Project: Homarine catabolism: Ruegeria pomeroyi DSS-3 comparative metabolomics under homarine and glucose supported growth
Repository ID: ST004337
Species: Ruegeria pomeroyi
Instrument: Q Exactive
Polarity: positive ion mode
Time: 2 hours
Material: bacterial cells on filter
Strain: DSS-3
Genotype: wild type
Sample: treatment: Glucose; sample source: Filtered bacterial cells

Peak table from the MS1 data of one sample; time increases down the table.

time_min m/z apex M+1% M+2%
5.32 179.126 2.8e4 - -
5.33 173.130 4.4e4 - -
5.33 195.088 1.5e4 - -
5.33 228.123 1.5e4 - -
5.35 131.049 1.7e4 - -
5.37 107.050 1.9e4 - -
5.40 149.117 2.2e4 - -
5.40 405.199 1.5e4 - -
5.41 127.125 4.7e4 - -
5.43 133.064 2.4e4 - -
5.43 398.374 1.5e4 - -
5.44 143.084 5.2e4 - -
5.44 128.954 1.6e4 - -
5.44 352.909 1.5e4 - -
5.46 150.103 1.5e4 - -
5.48 139.098 4.3e4 - -
5.48 158.081 1.9e4 - -
5.48 408.369 1.6e4 - -
5.48 153.091 1.5e4 - -
5.49 424.363 1.9e4 - -
5.51 98.090 2.5e4 - -
5.51 211.169 2.3e4 - -
5.52 128.131 1.6e5 - -
5.52 101.035 2.0e4 - -
5.52 244.118 1.5e4 - -
5.54 133.063 2.5e4 - -
5.55 175.140 3.6e4 - -
5.55 222.149 2.1e4 - -
5.55 286.213 1.7e4 - -
5.55 158.118 1.6e4 - -
5.55 105.070 1.5e4 - -
5.57 171.138 2.3e4 - -
5.57 101.060 2.1e4 - -
5.57 302.147 1.9e4 - -
5.57 194.154 1.6e4 - -
5.57 547.915 1.5e4 - -
5.57 89.060 1.5e4 - -
5.58 97.084 1.6e5 - -
5.58 240.171 2.0e4 - -
5.58 186.113 1.9e4 - -
